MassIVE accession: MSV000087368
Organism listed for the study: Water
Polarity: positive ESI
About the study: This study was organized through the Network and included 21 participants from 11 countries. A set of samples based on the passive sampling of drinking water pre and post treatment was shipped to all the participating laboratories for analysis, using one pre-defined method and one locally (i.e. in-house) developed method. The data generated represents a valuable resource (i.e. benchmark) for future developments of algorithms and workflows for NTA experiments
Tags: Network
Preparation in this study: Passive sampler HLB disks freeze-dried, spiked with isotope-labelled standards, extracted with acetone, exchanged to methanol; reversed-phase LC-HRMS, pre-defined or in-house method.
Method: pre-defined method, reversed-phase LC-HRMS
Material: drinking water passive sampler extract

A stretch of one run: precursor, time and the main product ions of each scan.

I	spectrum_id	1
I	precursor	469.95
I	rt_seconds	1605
m/e | relative abundance
--- | ---
184.8876 | 0.128
327.0863 | 0.212
383.1409 | 0.126
411.1772 | 0.123
439.2054 | 0.141
441.3026 | 1.000
442.3088 | 0.287
443.2008 | 0.151
443.3132 | 0.582
444.3187 | 0.153
457.3289 | 0.215
457.3559 | 0.161
459.1680 | 0.164
459.1830 | 0.158

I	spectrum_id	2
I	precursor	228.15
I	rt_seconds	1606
m/e | relative abundance
--- | ---
55.0536 | 1.000
57.0684 | 0.860
69.0695 | 0.461
77.0371 | 0.527
81.0696 | 0.606
88.0756 | 0.437
95.0842 | 0.623
105.0659 | 0.510
105.0688 | 0.442
109.0998 | 0.448
207.0296 | 0.563
207.0337 | 0.762
215.1241 | 0.624
215.1282 | 0.492

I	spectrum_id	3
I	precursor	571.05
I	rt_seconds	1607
m/e | relative abundance
--- | ---
164.9138 | 0.231
184.8895 | 0.240
200.8651 | 0.212
521.3584 | 0.212
522.5996 | 1.000
523.6013 | 0.452
524.3597 | 0.242
531.2549 | 0.378
531.3941 | 0.281
533.2727 | 0.637
534.2846 | 0.312
545.3970 | 0.208
559.2997 | 0.223
561.3866 | 0.240

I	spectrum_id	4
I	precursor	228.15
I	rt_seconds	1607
m/e | relative abundance
--- | ---
55.0514 | 0.639
55.0535 | 0.899
57.0694 | 1.000
67.0532 | 0.485
67.0555 | 0.473
69.0695 | 0.468
77.0383 | 0.465
88.0742 | 0.480
95.0828 | 0.535
105.0702 | 0.470
121.0990 | 0.470
191.0015 | 0.476
207.0315 | 0.810
215.1240 | 0.729

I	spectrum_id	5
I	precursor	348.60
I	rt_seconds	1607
m/e | relative abundance
--- | ---
57.0673 | 0.406
57.0694 | 0.446
95.0842 | 0.390
109.1027 | 0.302
210.1050 | 0.767
210.1111 | 0.718
210.1172 | 0.378
326.9641 | 1.000
326.9692 | 0.595
327.0733 | 0.360
327.0784 | 0.465
327.9676 | 0.403
328.9649 | 0.307
340.3928 | 0.313

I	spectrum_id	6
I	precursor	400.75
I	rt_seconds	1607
m/e | relative abundance
--- | ---
109.0983 | 0.329
184.8856 | 0.292
184.8894 | 0.317
283.2544 | 0.290
283.2615 | 0.484
283.2662 | 0.457
327.0708 | 0.293
327.0758 | 0.389
327.0809 | 0.421
385.2318 | 1.000
385.2428 | 0.577
385.2510 | 0.305
386.2326 | 0.337
399.1791 | 0.278

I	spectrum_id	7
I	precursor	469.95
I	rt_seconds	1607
m/e | relative abundance
--- | ---
184.8856 | 0.133
327.0758 | 0.214
383.1433 | 0.128
439.2109 | 0.135
441.2993 | 1.000
442.2936 | 0.244
442.3114 | 0.202
443.2005 | 0.178
443.3157 | 0.430
443.3483 | 0.151
444.3094 | 0.157
457.3285 | 0.187
457.3525 | 0.117
459.1826 | 0.216

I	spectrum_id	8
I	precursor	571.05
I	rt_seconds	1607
m/e | relative abundance
--- | ---
184.8875 | 0.197
200.8590 | 0.189
517.3591 | 0.264
522.5961 | 1.000
523.6140 | 0.458
531.2418 | 0.305
531.2773 | 0.230
533.2724 | 0.385
534.2778 | 0.205
534.2908 | 0.195
545.3442 | 0.171
547.2276 | 0.259

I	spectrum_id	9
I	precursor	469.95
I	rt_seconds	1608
m/e | relative abundance
--- | ---
133.0870 | 0.206
184.8856 | 0.250
327.0835 | 0.481
383.1378 | 0.202
439.1933 | 0.259
441.3052 | 0.985
442.2966 | 0.405
443.1798 | 0.244
443.2064 | 0.223
443.3039 | 1.000
444.3124 | 0.269
457.3165 | 0.286
457.3465 | 0.290
459.1826 | 0.355

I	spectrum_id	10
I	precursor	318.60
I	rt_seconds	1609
m/e | relative abundance
--- | ---
135.0392 | 0.291
135.0424 | 0.703
161.0963 | 1.000
232.0759 | 0.368
311.2943 | 0.348
312.3206 | 0.709
312.3280 | 0.875
312.3355 | 0.755
312.3405 | 0.346
312.3479 | 0.479
312.3528 | 0.482
312.3578 | 0.639
312.3628 | 0.619
313.3311 | 0.323

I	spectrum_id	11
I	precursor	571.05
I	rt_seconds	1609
m/e | relative abundance
--- | ---
232.0717 | 0.271
522.5740 | 0.266
522.6029 | 1.000
522.6125 | 0.510
523.5950 | 0.330
523.6078 | 0.378
523.6175 | 0.264
531.2518 | 0.257
531.2583 | 0.231
533.2695 | 0.266
533.2760 | 0.358
533.2825 | 0.365
533.2890 | 0.284
555.3130 | 0.245

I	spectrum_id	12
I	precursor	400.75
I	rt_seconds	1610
m/e | relative abundance
--- | ---
57.0684 | 0.389
69.0683 | 0.370
111.0424 | 0.358
129.0484 | 0.329
283.2664 | 0.644
311.2919 | 0.397
311.2968 | 0.336
327.0760 | 0.627
327.0811 | 0.752
385.2347 | 1.000
385.2430 | 0.602
385.2513 | 0.379
386.2411 | 0.488
399.1794 | 0.496

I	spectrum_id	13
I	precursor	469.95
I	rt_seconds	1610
m/e | relative abundance
--- | ---
184.8876 | 0.137
327.0836 | 0.196
383.1408 | 0.125
387.1106 | 0.114
439.2083 | 0.155
441.3025 | 1.000
442.3028 | 0.277
443.2067 | 0.185
443.3042 | 0.504
443.3190 | 0.523
444.3186 | 0.231
457.3408 | 0.244
459.1679 | 0.215

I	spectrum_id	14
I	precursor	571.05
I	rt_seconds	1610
m/e | relative abundance
--- | ---
184.8876 | 0.281
522.5836 | 0.306
522.5997 | 1.000
522.6061 | 0.937
523.5982 | 0.399
531.2421 | 0.219
531.2551 | 0.186
532.2553 | 0.234
533.2728 | 0.305
533.2792 | 0.346
533.2857 | 0.403
533.2955 | 0.230
534.2977 | 0.226
542.3295 | 0.194

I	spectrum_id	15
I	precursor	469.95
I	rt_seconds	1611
m/e | relative abundance
--- | ---
184.8895 | 0.096
327.0811 | 0.118
383.1490 | 0.082
439.2024 | 0.117
441.2996 | 1.000
442.3028 | 0.233
443.1860 | 0.109
443.2865 | 0.077
443.3130 | 0.504
444.3067 | 0.122
444.3186 | 0.148
457.3198 | 0.088
457.3498 | 0.120
459.1890 | 0.136

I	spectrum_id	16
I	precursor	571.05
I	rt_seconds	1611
m/e | relative abundance
--- | ---
184.8876 | 0.344
522.5933 | 0.692
522.6029 | 1.000
522.6189 | 0.351
523.5886 | 0.339
523.6014 | 0.420
523.6110 | 0.405
531.2486 | 0.337
533.2728 | 0.461
533.2825 | 0.381
533.2889 | 0.440
534.2847 | 0.268
547.2312 | 0.270
565.3618 | 0.308

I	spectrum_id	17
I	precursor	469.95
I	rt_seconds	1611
m/e | relative abundance
--- | ---
184.8875 | 0.277
327.0759 | 0.206
439.2110 | 0.207
441.2758 | 0.236
441.3024 | 1.000
442.2997 | 0.312
443.1799 | 0.216
443.2036 | 0.242
443.3100 | 0.670
443.3218 | 0.767
444.3007 | 0.207
444.3214 | 0.259
457.3496 | 0.198
459.1798 | 0.255

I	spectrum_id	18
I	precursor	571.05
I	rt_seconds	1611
m/e | relative abundance
--- | ---
184.8856 | 0.220
184.8895 | 0.265
515.2604 | 0.236
522.5963 | 1.000
523.6013 | 0.329
523.6077 | 0.311
523.6141 | 0.323
531.2387 | 0.232
531.2516 | 0.339
531.2581 | 0.258
533.2726 | 0.468
533.2855 | 0.346
533.2953 | 0.260
534.2780 | 0.203

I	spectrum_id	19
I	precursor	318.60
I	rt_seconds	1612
m/e | relative abundance
--- | ---
57.0673 | 0.362
135.0424 | 0.713
135.0457 | 0.321
161.0945 | 0.870
232.0716 | 0.465
232.0759 | 0.492
232.0801 | 0.471
311.1655 | 0.327
311.2967 | 0.359
312.3230 | 1.000
312.3354 | 0.836
312.3478 | 0.490
312.3602 | 0.941
313.3286 | 0.357

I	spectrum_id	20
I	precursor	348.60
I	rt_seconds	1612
m/e | relative abundance
--- | ---
57.0684 | 0.468
57.0705 | 0.383
192.0973 | 0.266
210.1071 | 1.000
210.1112 | 0.946
326.9642 | 0.883
326.9744 | 0.618
327.0658 | 0.292
327.0759 | 0.562
327.0836 | 0.464
327.9601 | 0.403
327.9651 | 0.403
328.9599 | 0.338
331.2120 | 0.261

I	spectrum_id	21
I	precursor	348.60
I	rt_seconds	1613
m/e | relative abundance
--- | ---
109.0997 | 0.288
184.8874 | 0.324
210.1049 | 0.805
210.1110 | 1.000
326.9615 | 0.619
326.9666 | 0.604
326.9716 | 0.599
327.0656 | 0.341
327.0706 | 0.413
327.0808 | 0.530
327.9624 | 0.263
327.9675 | 0.269
328.9572 | 0.316
328.9648 | 0.333

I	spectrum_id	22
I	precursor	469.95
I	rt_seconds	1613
m/e | relative abundance
--- | ---
184.8893 | 0.183
200.8609 | 0.114
327.0732 | 0.252
383.1404 | 0.169
439.2049 | 0.224
441.2962 | 1.000
442.3053 | 0.333
443.2003 | 0.258
443.3156 | 0.736
444.3122 | 0.221
457.3283 | 0.124
457.3464 | 0.151
459.1825 | 0.250

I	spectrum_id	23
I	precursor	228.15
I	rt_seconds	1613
m/e | relative abundance
--- | ---
55.0525 | 0.755
57.0684 | 1.000
67.0532 | 0.445
69.0671 | 0.576
77.0383 | 0.635
79.0536 | 0.430
81.0683 | 0.459
88.0742 | 0.587
105.0673 | 0.463
190.9976 | 0.448
191.0014 | 0.482
207.0294 | 0.688
207.0335 | 0.628
215.1260 | 0.723

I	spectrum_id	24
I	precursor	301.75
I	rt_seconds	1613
m/e | relative abundance
--- | ---
55.0556 | 0.184
57.0684 | 0.338
69.0683 | 0.216
81.0683 | 0.214
95.0869 | 0.196
135.0358 | 0.229
135.0407 | 0.744
135.0456 | 0.422
161.0944 | 1.000
161.0997 | 0.595
212.2367 | 0.184
298.3029 | 0.317
298.3078 | 0.340
298.3126 | 0.475

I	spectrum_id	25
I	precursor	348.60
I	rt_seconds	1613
m/e | relative abundance
--- | ---
57.0684 | 0.383
57.0715 | 0.235
109.0997 | 0.277
210.1090 | 1.000
326.9564 | 0.317
326.9666 | 0.671
326.9716 | 0.689
326.9843 | 0.329
327.0808 | 0.391
327.9649 | 0.286
327.9700 | 0.244
328.9521 | 0.258
328.9648 | 0.272
340.3979 | 0.223

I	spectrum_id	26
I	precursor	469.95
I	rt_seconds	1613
m/e | relative abundance
--- | ---
85.0999 | 0.225
89.0571 | 0.224
133.0853 | 0.232
184.8893 | 0.196
327.0783 | 0.203
439.2049 | 0.190
441.2991 | 1.000
442.2994 | 0.317
443.2003 | 0.262
443.3156 | 0.705
457.3253 | 0.253
457.3434 | 0.236
457.3584 | 0.204
459.1825 | 0.323

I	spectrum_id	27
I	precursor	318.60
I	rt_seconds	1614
m/e | relative abundance
--- | ---
57.0673 | 0.540
69.0694 | 0.235
81.0682 | 0.216
105.0672 | 0.197
135.0423 | 0.501
161.0943 | 1.000
204.0828 | 0.184
232.0735 | 0.566
311.1627 | 0.323
311.2964 | 0.363
312.3326 | 0.952
312.3623 | 0.984
313.3257 | 0.258
313.3630 | 0.302

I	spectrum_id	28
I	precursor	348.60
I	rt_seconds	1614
m/e | relative abundance
--- | ---
57.0662 | 0.341
57.0694 | 0.402
109.0997 | 0.269
210.1008 | 0.342
210.1089 | 1.000
326.9639 | 0.714
326.9766 | 0.341
327.0680 | 0.372
327.0781 | 0.455
327.0858 | 0.337
327.9699 | 0.255
328.0818 | 0.249
328.9596 | 0.440
340.3925 | 0.374

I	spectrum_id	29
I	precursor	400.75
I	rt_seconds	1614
m/e | relative abundance
--- | ---
57.0683 | 0.385
73.0451 | 0.411
109.0997 | 0.533
184.8855 | 0.375
184.8893 | 0.415
283.2566 | 0.775
283.2636 | 1.000
311.2964 | 0.416
327.0731 | 0.414
327.0781 | 0.552
385.2260 | 0.689
385.2342 | 0.908
385.2425 | 0.749
386.2378 | 0.518

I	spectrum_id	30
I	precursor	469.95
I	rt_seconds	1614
m/e | relative abundance
--- | ---
184.8855 | 0.180
327.0807 | 0.224
383.1320 | 0.167
439.2047 | 0.195
441.2990 | 1.000
442.2992 | 0.494
443.1824 | 0.173
443.2001 | 0.240
443.3154 | 0.825
444.3120 | 0.276
457.3342 | 0.292
457.3612 | 0.209
459.1733 | 0.247
460.1786 | 0.185

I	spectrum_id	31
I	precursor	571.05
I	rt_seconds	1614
m/e | relative abundance
--- | ---
522.5797 | 0.405
522.5893 | 0.682
522.5958 | 1.000
522.6182 | 0.313
523.5911 | 0.271
523.6007 | 0.251
523.6071 | 0.255
525.3721 | 0.211
531.2479 | 0.385
531.3773 | 0.210
533.2688 | 0.258
533.2817 | 0.372
533.2882 | 0.292
534.2936 | 0.210

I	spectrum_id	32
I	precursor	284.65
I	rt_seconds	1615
m/e | relative abundance
--- | ---
55.0514 | 0.284
57.0694 | 1.000
71.0836 | 0.299
88.0715 | 0.282
102.0913 | 0.296
116.1031 | 0.284
116.1061 | 0.238
201.0479 | 0.302
250.9651 | 0.230
266.9939 | 0.271
266.9985 | 0.242
267.0031 | 0.237
279.0901 | 0.267
279.0948 | 0.446

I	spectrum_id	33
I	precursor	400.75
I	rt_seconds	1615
m/e | relative abundance
--- | ---
109.0982 | 0.422
164.9208 | 0.465
184.8874 | 0.434
200.8609 | 0.435
283.2613 | 0.744
283.2707 | 0.578
311.2964 | 0.472
327.0781 | 0.737
327.0832 | 0.907
385.2342 | 1.000
385.2452 | 0.736
386.2350 | 0.637
386.9333 | 0.497
399.1844 | 0.548

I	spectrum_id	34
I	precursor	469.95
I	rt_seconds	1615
m/e | relative abundance
--- | ---
57.0683 | 0.236
327.0731 | 0.189
439.1988 | 0.229
439.2135 | 0.179
441.2990 | 1.000
442.2992 | 0.345
443.1706 | 0.181
443.2061 | 0.214
443.3124 | 0.554
443.3272 | 0.437
444.3120 | 0.208
457.3282 | 0.223
457.3492 | 0.178
459.1823 | 0.181

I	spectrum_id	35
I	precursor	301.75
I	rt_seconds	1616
m/e | relative abundance
--- | ---
57.0673 | 0.484
57.0694 | 0.262
69.0706 | 0.210
91.0527 | 0.258
95.0841 | 0.250
109.0997 | 0.263
135.0439 | 0.654
161.0908 | 0.700
161.0962 | 1.000
298.2786 | 0.209
298.3077 | 0.786
298.3150 | 0.556
299.3051 | 0.221
299.3148 | 0.244

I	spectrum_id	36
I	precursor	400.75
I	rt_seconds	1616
m/e | relative abundance
--- | ---
57.0683 | 0.483
57.0705 | 0.625
95.0841 | 0.480
109.0997 | 0.481
149.0228 | 0.768
184.8893 | 0.476
283.2590 | 0.859
283.2684 | 0.738
311.2990 | 0.508
327.0732 | 0.524
327.0782 | 1.000
385.2288 | 0.777
385.2398 | 0.661
399.1901 | 0.473

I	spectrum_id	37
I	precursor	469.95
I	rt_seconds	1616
m/e | relative abundance
--- | ---
184.8855 | 0.156
327.0757 | 0.258
383.1431 | 0.141
439.1901 | 0.204
439.2019 | 0.188
441.2932 | 1.000
442.2964 | 0.311
443.2121 | 0.223
443.3155 | 0.353
444.3122 | 0.145
457.3193 | 0.138
457.3373 | 0.228
457.3493 | 0.191
459.1794 | 0.197

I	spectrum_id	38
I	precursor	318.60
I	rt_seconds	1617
m/e | relative abundance
--- | ---
57.0684 | 0.323
135.0424 | 0.479
161.0909 | 0.651
161.0945 | 1.000
161.1016 | 0.449
311.3017 | 0.257
312.3254 | 0.678
312.3304 | 0.575
312.3354 | 0.367
312.3403 | 0.297
312.3552 | 0.563
312.3602 | 0.616
312.3676 | 0.611
313.3335 | 0.320

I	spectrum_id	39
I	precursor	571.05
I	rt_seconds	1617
m/e | relative abundance
--- | ---
522.5995 | 1.000
522.6059 | 0.648
522.6155 | 0.356
523.5916 | 0.331
523.6012 | 0.586
523.6076 | 0.335
531.2354 | 0.350
531.2581 | 0.298
533.2725 | 0.556
533.2791 | 0.377
533.2855 | 0.352
533.2985 | 0.414
534.2844 | 0.284
549.4598 | 0.289

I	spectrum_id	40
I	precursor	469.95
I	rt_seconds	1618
m/e | relative abundance
--- | ---
57.0705 | 0.172
109.0983 | 0.133
232.0865 | 0.132
327.0810 | 0.154
369.1174 | 0.148
439.1992 | 0.143
441.2964 | 1.000
442.2938 | 0.263
442.3115 | 0.252
443.2006 | 0.189
443.3129 | 0.397
444.3184 | 0.201
457.3406 | 0.238
459.1737 | 0.201

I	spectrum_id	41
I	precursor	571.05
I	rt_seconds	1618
m/e | relative abundance
--- | ---
133.0870 | 0.226
184.8875 | 0.241
517.3688 | 0.222
522.5963 | 1.000
523.5948 | 0.386
531.2386 | 0.270
531.3810 | 0.234
533.2855 | 0.556
534.2780 | 0.229
535.3915 | 0.215
547.2113 | 0.182
547.2375 | 0.188
549.4400 | 0.369
551.3337 | 0.184

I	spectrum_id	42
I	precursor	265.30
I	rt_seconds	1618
m/e | relative abundance
--- | ---
55.0514 | 0.107
57.0694 | 0.453
69.0683 | 0.108
71.0824 | 0.100
71.0848 | 0.189
88.0742 | 0.161
102.0900 | 0.155
256.2501 | 0.156
256.2658 | 1.000
256.2770 | 0.162
256.2905 | 0.098
256.3018 | 0.100
257.2600 | 0.156
257.2690 | 0.205

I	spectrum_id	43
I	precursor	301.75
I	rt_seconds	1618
m/e | relative abundance
--- | ---
57.0684 | 0.265
57.0705 | 0.218
81.0683 | 0.214
91.0527 | 0.280
95.0842 | 0.236
109.0998 | 0.212
135.0407 | 0.461
135.0440 | 0.666
135.0489 | 0.295
161.0909 | 0.764
161.0945 | 1.000
298.3006 | 0.303
298.3103 | 0.909
298.3200 | 0.287

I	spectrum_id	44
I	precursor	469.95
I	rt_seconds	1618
m/e | relative abundance
--- | ---
57.0673 | 0.215
109.1012 | 0.224
133.0821 | 0.187
184.8875 | 0.183
327.0784 | 0.292
383.1406 | 0.266
439.2050 | 0.274
441.2963 | 1.000
442.2995 | 0.453
443.1679 | 0.208
443.1975 | 0.310
443.3069 | 0.580
457.3465 | 0.337
459.1826 | 0.269

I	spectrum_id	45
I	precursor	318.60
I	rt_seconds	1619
m/e | relative abundance
--- | ---
57.0683 | 0.336
57.0726 | 0.195
69.0682 | 0.209
71.0847 | 0.242
135.0439 | 0.547
161.0943 | 1.000
232.0735 | 0.285
311.1577 | 0.307
311.2890 | 0.456
311.3038 | 0.273
312.3276 | 0.934
312.3574 | 0.863
313.3357 | 0.265
313.3705 | 0.354

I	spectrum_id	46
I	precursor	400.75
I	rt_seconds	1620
m/e | relative abundance
--- | ---
57.0662 | 0.367
57.0683 | 0.386
69.0682 | 0.414
109.0982 | 0.353
283.2589 | 0.577
283.2660 | 0.832
311.2890 | 0.398
311.2964 | 0.404
311.3014 | 0.398
327.0756 | 0.545
327.0807 | 0.562
385.2342 | 1.000
385.2453 | 0.671
399.1844 | 0.404

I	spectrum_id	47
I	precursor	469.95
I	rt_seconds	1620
m/e | relative abundance
--- | ---
57.0683 | 0.156
184.8855 | 0.153
327.0782 | 0.197
383.1403 | 0.136
439.1959 | 0.146
439.2106 | 0.184
441.2990 | 1.000
442.3051 | 0.263
443.1972 | 0.212
443.3125 | 0.340
443.3450 | 0.272
457.3372 | 0.179
457.3552 | 0.202
459.1673 | 0.134

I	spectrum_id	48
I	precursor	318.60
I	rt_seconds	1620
m/e | relative abundance
--- | ---
57.0673 | 0.291
57.0694 | 0.256
71.0836 | 0.253
135.0406 | 0.341
135.0439 | 0.419
161.0943 | 0.783
311.2890 | 0.339
312.3276 | 0.885
312.3326 | 0.612
312.3499 | 0.487
312.3599 | 1.000
312.3673 | 0.502
312.3723 | 0.329
313.3630 | 0.347

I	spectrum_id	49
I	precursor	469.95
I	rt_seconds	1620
m/e | relative abundance
--- | ---
57.0694 | 0.183
95.0855 | 0.189
184.8912 | 0.144
327.0782 | 0.243
383.1375 | 0.174
439.2047 | 0.214
441.2990 | 1.000
442.3081 | 0.246
443.2120 | 0.183
443.3095 | 0.308
443.3332 | 0.328
457.3252 | 0.255
457.3372 | 0.203
459.1793 | 0.246

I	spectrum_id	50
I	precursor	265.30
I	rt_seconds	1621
m/e | relative abundance
--- | ---
55.0514 | 0.095
55.0545 | 0.091
57.0683 | 0.303
69.0694 | 0.090
71.0836 | 0.103
88.0729 | 0.147
102.0899 | 0.120
256.2657 | 1.000
256.2747 | 0.362
256.2791 | 0.180
256.2859 | 0.152
257.2554 | 0.102
257.2622 | 0.112
257.2689 | 0.186

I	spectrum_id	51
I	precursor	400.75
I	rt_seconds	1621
m/e | relative abundance
--- | ---
71.0848 | 0.649
95.0841 | 0.566
109.0997 | 0.825
184.8893 | 0.592
283.2590 | 0.729
283.2637 | 0.864
283.2732 | 0.586
311.2915 | 0.742
311.2965 | 0.593
327.0757 | 0.760
385.2343 | 1.000
385.2398 | 1.000
385.2508 | 0.622
399.1733 | 0.615

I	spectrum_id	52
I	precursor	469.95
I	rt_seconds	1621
m/e | relative abundance
--- | ---
95.0827 | 0.140
184.8893 | 0.203
327.0706 | 0.146
383.1349 | 0.193
439.1989 | 0.193
441.2696 | 0.192
441.2902 | 1.000
442.2993 | 0.350
443.2032 | 0.226
443.3126 | 0.311
443.3273 | 0.258
457.3313 | 0.214
457.3463 | 0.202
459.1794 | 0.253

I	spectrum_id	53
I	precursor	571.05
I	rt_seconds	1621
m/e | relative abundance
--- | ---
133.0853 | 0.343
133.0885 | 0.341
522.5959 | 1.000
522.6055 | 0.756
522.6151 | 0.358
523.5976 | 0.274
523.6040 | 0.334
531.2545 | 0.228
533.2754 | 0.291
533.2851 | 0.334
533.2916 | 0.253
547.2404 | 0.262
549.4462 | 0.265
549.4561 | 0.301

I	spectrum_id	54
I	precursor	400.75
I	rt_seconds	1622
m/e | relative abundance
--- | ---
57.0683 | 1.000
57.0715 | 0.458
71.0835 | 0.681
184.8873 | 0.500
283.2611 | 0.794
283.2659 | 0.825
311.2913 | 0.563
311.3012 | 0.613
327.0729 | 0.567
327.0830 | 0.823
385.2313 | 0.775
385.2395 | 0.996
385.2533 | 0.459
399.1786 | 0.668

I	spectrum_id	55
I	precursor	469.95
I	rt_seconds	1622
m/e | relative abundance
--- | ---
184.8911 | 0.193
327.0754 | 0.179
383.1401 | 0.151
439.2104 | 0.224
441.2692 | 0.142
441.2958 | 1.000
442.2990 | 0.357
443.1881 | 0.223
443.2058 | 0.214
443.3122 | 0.343
443.3359 | 0.288
443.3477 | 0.150
457.3339 | 0.236
459.1881 | 0.206

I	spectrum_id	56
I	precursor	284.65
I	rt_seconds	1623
m/e | relative abundance
--- | ---
55.0545 | 0.311
57.0683 | 0.869
57.0704 | 1.000
69.0705 | 0.373
88.0741 | 0.468
102.0898 | 0.306
116.1060 | 0.318
201.0458 | 0.479
250.9627 | 0.353
250.9671 | 0.494
266.9915 | 0.350
266.9960 | 0.410
267.0006 | 0.436
279.0876 | 0.357

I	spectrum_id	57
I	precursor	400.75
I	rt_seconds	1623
m/e | relative abundance
--- | ---
109.0996 | 0.475
200.8627 | 0.396
283.2588 | 0.731
283.2635 | 0.636
311.2888 | 0.412
311.2962 | 0.494
311.3012 | 0.532
327.0754 | 0.653
327.0830 | 0.582
385.2257 | 0.631
385.2313 | 1.000
385.2395 | 0.812
399.1730 | 0.471
399.1870 | 0.433

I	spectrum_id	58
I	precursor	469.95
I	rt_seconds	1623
m/e | relative abundance
--- | ---
57.0683 | 0.140
184.8853 | 0.158
327.0729 | 0.193
383.1401 | 0.158
439.1956 | 0.215
441.2958 | 1.000
441.3223 | 0.214
442.3049 | 0.268
443.2117 | 0.234
443.3122 | 0.292
443.3270 | 0.224
457.3159 | 0.163
457.3399 | 0.148
459.1790 | 0.203

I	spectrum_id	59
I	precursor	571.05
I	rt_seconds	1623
m/e | relative abundance
--- | ---
184.8892 | 0.201
513.3876 | 0.221
522.6019 | 1.000
523.5908 | 0.350
523.6036 | 0.419
529.3790 | 0.207
531.2508 | 0.315
531.3964 | 0.201
533.2815 | 0.364
534.2902 | 0.181
546.4653 | 0.173
547.2401 | 0.347
547.4503 | 0.181
549.4556 | 0.252

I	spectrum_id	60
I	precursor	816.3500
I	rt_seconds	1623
m/e | relative abundance
--- | ---
643.3949 | 0.392
679.4186 | 0.266
679.4333 | 0.477
679.4406 | 1.000
679.4552 | 0.306
679.4625 | 0.385
680.4399 | 0.303
685.4475 | 0.346
701.4131 | 0.284
723.3766 | 0.334
723.3879 | 0.383
723.4030 | 0.619
723.4181 | 0.670
724.4077 | 0.272

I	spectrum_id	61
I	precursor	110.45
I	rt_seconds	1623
m/e | relative abundance
--- | ---
51.0221 | 0.249
55.0535 | 0.640
58.0631 | 0.364
62.9275 | 1.000
64.9264 | 0.246
65.0373 | 0.346
65.0407 | 0.157
67.0531 | 0.602
77.0370 | 0.550
79.0535 | 0.440
80.9722 | 0.267
91.0526 | 0.461
93.0419 | 0.190
93.0459 | 0.243

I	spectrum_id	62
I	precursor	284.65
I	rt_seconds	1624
m/e | relative abundance
--- | ---
57.0683 | 1.000
69.0682 | 0.292
88.0755 | 0.288
102.0885 | 0.313
116.1091 | 0.316
201.0419 | 0.465
201.0459 | 0.470
250.9628 | 0.383
250.9717 | 0.287
266.9962 | 0.362
267.0031 | 0.336
279.0878 | 0.323
279.0925 | 0.342
279.1018 | 0.424

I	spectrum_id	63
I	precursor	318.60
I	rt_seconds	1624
m/e | relative abundance
--- | ---
57.0683 | 0.322
135.0390 | 0.410
135.0422 | 0.563
161.0908 | 0.507
161.0943 | 1.000
311.1627 | 0.293
311.2964 | 0.283
312.3127 | 0.233
312.3202 | 0.540
312.3276 | 0.779
312.3450 | 0.270
312.3574 | 0.635
312.3648 | 0.545
313.3655 | 0.216

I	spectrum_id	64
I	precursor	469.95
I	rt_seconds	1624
m/e | relative abundance
--- | ---
71.0824 | 0.122
184.8873 | 0.122
327.0756 | 0.190
383.1403 | 0.123
439.2047 | 0.157
441.2989 | 1.000
442.3051 | 0.267
443.1883 | 0.153
443.2001 | 0.152
443.3154 | 0.257
443.3361 | 0.208
457.3281 | 0.136
457.3611 | 0.115
459.1763 | 0.160

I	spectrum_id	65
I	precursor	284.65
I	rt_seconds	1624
m/e | relative abundance
--- | ---
55.0535 | 0.372
57.0683 | 1.000
71.0824 | 0.433
71.0847 | 0.481
72.0431 | 0.477
88.0728 | 0.396
102.0885 | 0.424
116.1031 | 0.383
201.0459 | 0.636
250.9673 | 0.511
250.9717 | 0.520
266.9939 | 0.449
266.9985 | 0.723
279.0971 | 0.415

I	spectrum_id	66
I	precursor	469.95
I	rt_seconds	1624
m/e | relative abundance
--- | ---
57.0673 | 0.135
184.8893 | 0.169
200.8628 | 0.134
327.0781 | 0.172
383.1430 | 0.150
439.2047 | 0.193
441.3048 | 1.000
442.3110 | 0.331
443.2001 | 0.196
443.3124 | 0.314
444.3298 | 0.143
457.3131 | 0.155
457.3492 | 0.217
459.1793 | 0.239

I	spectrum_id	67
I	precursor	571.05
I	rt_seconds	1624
m/e | relative abundance
--- | ---
133.0869 | 0.185
184.8835 | 0.236
379.1936 | 0.209
495.2676 | 0.195
522.6021 | 1.000
523.6006 | 0.435
531.2446 | 0.279
533.2687 | 0.289
533.2914 | 0.448
534.2839 | 0.373
547.2272 | 0.184
549.4493 | 0.229
559.3720 | 0.191
561.3759 | 0.189

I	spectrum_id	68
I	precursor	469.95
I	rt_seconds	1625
m/e | relative abundance
--- | ---
57.0694 | 0.143
164.9154 | 0.107
184.8893 | 0.166
327.0807 | 0.143
383.1486 | 0.115
439.1989 | 0.172
441.3019 | 1.000
442.2993 | 0.292
443.2061 | 0.240
443.3155 | 0.342
457.3372 | 0.144
457.3552 | 0.157
459.1733 | 0.215
459.1884 | 0.171

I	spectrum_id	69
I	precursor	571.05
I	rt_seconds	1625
m/e | relative abundance
--- | ---
184.8893 | 0.270
515.2472 | 0.260
517.3652 | 0.301
522.6022 | 1.000
523.5975 | 0.491
531.2446 | 0.340
531.2706 | 0.390
531.3288 | 0.211
531.3903 | 0.230
533.2883 | 0.425
535.4008 | 0.292
547.3521 | 0.223
549.4494 | 0.385
555.3223 | 0.235

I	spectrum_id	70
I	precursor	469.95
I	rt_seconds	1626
m/e | relative abundance
--- | ---
184.8893 | 0.145
200.8609 | 0.111
327.0807 | 0.166
383.1376 | 0.119
439.2136 | 0.176
440.2115 | 0.125
441.2990 | 1.000
442.2993 | 0.388
443.2032 | 0.168
443.3184 | 0.265
444.3091 | 0.114
457.3252 | 0.203
457.3402 | 0.154
459.1794 | 0.218

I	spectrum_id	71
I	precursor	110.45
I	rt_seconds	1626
m/e | relative abundance
--- | ---
51.0220 | 0.231
55.0535 | 0.818
58.0642 | 0.412
62.9275 | 1.000
64.9253 | 0.226
65.0373 | 0.395
67.0531 | 0.702
69.0437 | 0.220
77.0370 | 0.600
79.0535 | 0.469
80.9734 | 0.271
91.0512 | 0.651
93.0432 | 0.266
103.9550 | 0.177

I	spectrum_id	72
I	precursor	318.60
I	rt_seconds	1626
m/e | relative abundance
--- | ---
57.0683 | 0.302
135.0438 | 0.591
135.0471 | 0.329
161.0943 | 1.000
161.1032 | 0.338
311.1650 | 0.282
311.2888 | 0.251
311.2938 | 0.346
311.2987 | 0.281
312.3225 | 0.614
312.3275 | 0.781
312.3324 | 0.595
312.3423 | 0.304
312.3572 | 0.790

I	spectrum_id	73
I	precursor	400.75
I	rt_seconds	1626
m/e | relative abundance
--- | ---
109.0982 | 0.459
184.8892 | 0.477
283.2588 | 0.540
283.2635 | 0.643
326.9638 | 0.500
326.9714 | 0.524
327.0780 | 0.731
383.3270 | 0.455
385.2313 | 0.771
385.2396 | 1.000
386.9194 | 0.519
386.9277 | 0.454
386.9332 | 0.671
399.1786 | 0.546

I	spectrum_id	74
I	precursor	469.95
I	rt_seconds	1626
m/e | relative abundance
--- | ---
164.9190 | 0.119
184.8892 | 0.121
200.8588 | 0.129
327.0755 | 0.112
383.1374 | 0.127
439.1986 | 0.176
441.2988 | 1.000
442.2990 | 0.258
443.2029 | 0.233
443.3004 | 0.220
443.3477 | 0.169
457.3189 | 0.158
457.3520 | 0.145
459.1821 | 0.173

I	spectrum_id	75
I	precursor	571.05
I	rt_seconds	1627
m/e | relative abundance
--- | ---
133.0868 | 0.275
184.8854 | 0.207
522.5988 | 1.000
523.3692 | 0.233
523.5941 | 0.393
523.6069 | 0.404
523.6230 | 0.259
531.2379 | 0.380
531.2573 | 0.252
532.2706 | 0.219
533.2783 | 0.269
533.2913 | 0.263
534.2740 | 0.216
549.4524 | 0.216

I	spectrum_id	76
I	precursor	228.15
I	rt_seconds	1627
m/e | relative abundance
--- | ---
55.0524 | 0.715
55.0545 | 0.895
57.0694 | 1.000
69.0670 | 0.544
77.0370 | 0.598
81.0682 | 0.584
95.0827 | 0.496
95.0854 | 0.562
105.0686 | 0.556
119.0836 | 0.551
190.9993 | 0.489
207.0333 | 0.718
215.1196 | 0.634
215.1258 | 0.706

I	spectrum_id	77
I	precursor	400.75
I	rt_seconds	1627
m/e | relative abundance
--- | ---
57.0694 | 0.736
109.0982 | 0.510
149.0193 | 1.000
149.0227 | 0.988
171.1348 | 0.454
171.1384 | 0.446
283.2588 | 0.837
283.2635 | 0.682
327.0755 | 0.488
327.0805 | 0.695
385.2258 | 0.541
385.2313 | 0.669
385.2368 | 0.898
399.1814 | 0.458

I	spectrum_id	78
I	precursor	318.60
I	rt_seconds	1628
m/e | relative abundance
--- | ---
57.0694 | 0.495
69.0682 | 0.210
88.0742 | 0.204
97.1001 | 0.199
109.0997 | 0.212
135.0439 | 0.689
161.0943 | 1.000
162.0990 | 0.200
311.1627 | 0.282
311.2939 | 0.444
312.3301 | 0.950
312.3599 | 0.905
313.3282 | 0.249
313.3630 | 0.350

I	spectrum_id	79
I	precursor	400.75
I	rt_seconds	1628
m/e | relative abundance
--- | ---
57.0683 | 0.627
69.0694 | 0.433
73.0427 | 0.469
81.0670 | 0.481
95.0868 | 0.414
109.1012 | 0.473
184.8893 | 0.494
283.2613 | 1.000
311.2989 | 0.421
327.0756 | 0.646
369.1278 | 0.454
385.2343 | 0.760
385.2425 | 0.629
399.1732 | 0.471

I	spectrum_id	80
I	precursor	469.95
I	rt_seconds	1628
m/e | relative abundance
--- | ---
184.8855 | 0.213
200.8569 | 0.158
327.0782 | 0.192
439.2018 | 0.186
441.3049 | 1.000
442.2993 | 0.268
443.1795 | 0.156
443.2002 | 0.324
443.2120 | 0.203
443.3125 | 0.335
457.3252 | 0.176
457.3522 | 0.172
459.1763 | 0.217
459.1884 | 0.190

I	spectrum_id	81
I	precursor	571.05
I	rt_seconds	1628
m/e | relative abundance
--- | ---
184.8874 | 0.475
200.8629 | 0.242
513.3815 | 0.247
519.1868 | 0.256
522.5958 | 1.000
523.6007 | 0.382
531.2543 | 0.300
531.2770 | 0.268
531.3773 | 0.223
533.2753 | 0.409
534.2678 | 0.239
535.3943 | 0.205
545.3307 | 0.223
547.2338 | 0.244

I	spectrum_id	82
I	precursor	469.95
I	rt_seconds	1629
m/e | relative abundance
--- | ---
164.9190 | 0.127
184.8893 | 0.170
200.8589 | 0.107
327.0782 | 0.157
383.1375 | 0.189
439.1959 | 0.162
441.2960 | 1.000
442.2963 | 0.267
443.1824 | 0.142
443.3125 | 0.186
443.3243 | 0.190
447.3325 | 0.105
457.3492 | 0.139
459.1763 | 0.209

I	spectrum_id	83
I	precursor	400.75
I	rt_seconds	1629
m/e | relative abundance
--- | ---
57.0694 | 0.714
109.1012 | 0.461
184.8874 | 0.390
184.8931 | 0.490
283.2613 | 0.864
283.2684 | 0.917
311.2890 | 0.467
311.2964 | 0.434
327.0706 | 0.562
327.0833 | 0.415
385.2315 | 1.000
399.1760 | 0.451
399.1844 | 0.397
399.2489 | 0.436

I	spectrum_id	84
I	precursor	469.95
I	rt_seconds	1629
m/e | relative abundance
--- | ---
71.0847 | 0.102
164.9190 | 0.113
184.8855 | 0.173
200.8629 | 0.104
327.0807 | 0.178
383.1403 | 0.214
439.2047 | 0.190
441.2960 | 1.000
442.3022 | 0.314
443.2031 | 0.244
443.3154 | 0.224
443.3450 | 0.187
457.3402 | 0.209
459.1763 | 0.190

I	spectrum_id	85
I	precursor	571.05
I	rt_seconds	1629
m/e | relative abundance
--- | ---
89.0584 | 0.238
184.8874 | 0.397
200.8609 | 0.238
513.3879 | 0.240
521.3161 | 0.266
522.5990 | 1.000
523.5975 | 0.409
531.2511 | 0.281
531.3773 | 0.284
533.2688 | 0.500
534.2872 | 0.241
545.3406 | 0.234
547.2404 | 0.306
549.3737 | 0.268

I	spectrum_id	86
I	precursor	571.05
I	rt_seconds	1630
m/e | relative abundance
--- | ---
184.8931 | 0.250
513.3975 | 0.220
521.3514 | 0.187
522.6022 | 1.000
523.6007 | 0.363
527.4077 | 0.190
531.2317 | 0.191
531.2511 | 0.274
531.2673 | 0.410
533.2786 | 0.434
534.2840 | 0.277
545.3439 | 0.211
545.4160 | 0.179
547.2239 | 0.365

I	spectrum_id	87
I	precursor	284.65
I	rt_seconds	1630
m/e | relative abundance
--- | ---
55.0535 | 0.732
57.0694 | 1.000
69.0683 | 0.463
71.0836 | 0.408
88.0742 | 0.589
95.0841 | 0.571
102.0885 | 0.486
201.0441 | 0.641
250.9674 | 0.539
250.9719 | 0.457
267.0009 | 0.583
279.0903 | 0.455
279.0950 | 0.494
279.0997 | 0.407

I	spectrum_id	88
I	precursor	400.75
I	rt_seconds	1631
m/e | relative abundance
--- | ---
57.0705 | 0.500
109.0983 | 0.388
184.8856 | 0.424
283.2591 | 0.587
283.2662 | 1.000
311.2916 | 0.559
326.9641 | 0.395
327.0732 | 0.588
327.0783 | 0.465
327.0834 | 0.452
385.2289 | 0.542
385.2344 | 0.792
385.2400 | 0.447
386.9253 | 0.392

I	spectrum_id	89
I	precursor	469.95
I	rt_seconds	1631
m/e | relative abundance
--- | ---
184.8837 | 0.142
327.0783 | 0.134
383.1323 | 0.118
383.1432 | 0.133
439.2079 | 0.178
441.2963 | 1.000
442.2995 | 0.374
443.1886 | 0.166
443.2122 | 0.134
443.3275 | 0.209
457.3314 | 0.191
459.1826 | 0.153
459.3120 | 0.112

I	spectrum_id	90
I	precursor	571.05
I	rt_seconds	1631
m/e | relative abundance
--- | ---
133.0837 | 0.237
200.8570 | 0.282
517.3431 | 0.232
522.5832 | 0.499
522.5961 | 1.000
522.6057 | 0.817
523.5978 | 0.553
523.6074 | 0.420
531.2514 | 0.238
531.2611 | 0.293
533.2723 | 0.343
533.2788 | 0.419
533.2885 | 0.278
547.2341 | 0.261

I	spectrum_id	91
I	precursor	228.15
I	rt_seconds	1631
m/e | relative abundance
--- | ---
55.0535 | 1.000
57.0694 | 0.986
67.0532 | 0.496
69.0694 | 0.575
77.0383 | 0.657
79.0511 | 0.583
79.0536 | 0.622
81.0683 | 0.842
91.0527 | 0.571
95.0828 | 0.656
95.0855 | 0.526
133.0999 | 0.524
207.0315 | 0.604
215.1219 | 0.945
